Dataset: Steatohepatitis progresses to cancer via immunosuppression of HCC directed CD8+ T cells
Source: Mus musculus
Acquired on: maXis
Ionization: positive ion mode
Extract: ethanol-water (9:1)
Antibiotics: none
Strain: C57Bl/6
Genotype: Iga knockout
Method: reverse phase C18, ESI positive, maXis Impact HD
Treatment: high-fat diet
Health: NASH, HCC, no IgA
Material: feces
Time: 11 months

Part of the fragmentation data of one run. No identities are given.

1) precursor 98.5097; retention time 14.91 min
BEGIN PEAKS
96.007	756
95.009	75
90.947	72
87.001	1000
86.004	40
82.995	25
77.997	116
END PEAKS

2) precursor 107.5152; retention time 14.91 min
BEGIN PEAKS
105.008	229
97.949	359
96.010	252
95.028	168
95.013	481
94.998	145
94.020	351
93.021	359
88.903	130
87.005	198
86.004	1000
84.012	542
77.993	160
76.997	214
END PEAKS

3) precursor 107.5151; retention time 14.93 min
BEGIN PEAKS
105.999	236
102.006	264
100.993	236
98.111	86
98.065	79
97.004	157
96.002	464
95.010	1000
93.017	464
88.949	221
86.005	571
84.016	514
81.997	143
76.998	207
75.011	107
END PEAKS

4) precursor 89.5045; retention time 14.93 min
BEGIN PEAKS
87.002	1000
86.004	145
82.995	21
77.994	25
END PEAKS

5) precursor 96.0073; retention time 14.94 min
BEGIN PEAKS
96.007	502
93.018	45
90.945	154
87.002	1000
86.020	27
86.004	107
77.996	78
END PEAKS

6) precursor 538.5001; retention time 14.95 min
BEGIN PEAKS
525.388	153
519.003	639
516.140	158
515.504	149
512.509	158
509.996	1000
509.920	277
507.502	327
500.937	163
500.131	198
499.133	198
499.008	158
498.484	579
493.140	262
489.494	238
471.997	158
446.149	163
416.811	178
394.259	158
392.342	158
377.870	173
363.196	153
338.849	149
338.815	173
335.163	228
311.686	173
95.008	292
77.026	149
END PEAKS

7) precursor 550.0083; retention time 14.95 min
BEGIN PEAKS
543.991	31
540.500	29
540.007	28
539.714	27
539.499	137
539.004	263
538.503	729
537.996	27
537.503	77
537.000	27
527.991	59
527.496	262
526.996	1000
526.510	151
525.994	70
519.507	26
517.990	30
509.865	33
493.748	28
370.967	34
267.996	33
211.019	26
184.949	27
144.950	29
133.968	84
117.957	47
115.958	146
96.014	27
END PEAKS

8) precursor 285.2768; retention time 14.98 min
BEGIN PEAKS
285.276	87
283.271	92
280.942	107
275.258	482
264.875	102
263.000	77
258.252	166
257.247	1000
247.934	64
247.239	64
241.833	77
219.206	384
217.032	64
213.897	70
201.828	68
195.914	62
186.966	75
179.872	62
163.146	128
159.139	75
151.146	77
149.135	126
123.115	113
122.960	79
103.073	107
97.102	96
84.957	75
81.067	70
END PEAKS

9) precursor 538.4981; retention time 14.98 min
BEGIN PEAKS
521.528	103
519.507	111
519.003	711
510.001	1000
507.501	197
500.982	91
498.496	89
497.147	77
493.422	94
493.112	86
491.852	77
489.486	89
479.489	77
439.201	89
434.114	80
409.831	86
384.909	94
381.814	83
379.015	163
376.962	94
340.204	86
307.879	80
292.258	129
290.941	94
270.009	91
266.908	103
150.966	106
96.014	80
END PEAKS

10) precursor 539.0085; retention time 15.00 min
BEGIN PEAKS
536.974	53
527.530	57
519.505	226
519.366	57
519.003	568
515.140	147
510.506	266
510.002	1000
507.490	115
500.991	53
498.489	398
497.501	55
489.894	57
479.489	62
453.946	77
443.996	70
424.939	51
372.135	64
371.165	55
368.974	62
363.339	83
353.062	51
335.169	72
303.952	53
267.161	70
258.120	64
239.055	57
147.841	87
END PEAKS

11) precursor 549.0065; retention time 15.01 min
BEGIN PEAKS
545.954	41
538.491	59
536.986	147
528.996	66
528.249	47
527.994	111
527.495	200
526.994	1000
526.855	51
526.666	44
526.502	90
525.999	112
517.491	48
496.477	38
480.986	47
471.993	59
470.978	43
453.677	41
431.951	51
339.937	56
321.925	85
250.909	71
247.934	158
246.918	48
229.924	53
151.978	60
133.969	79
115.958	213
END PEAKS
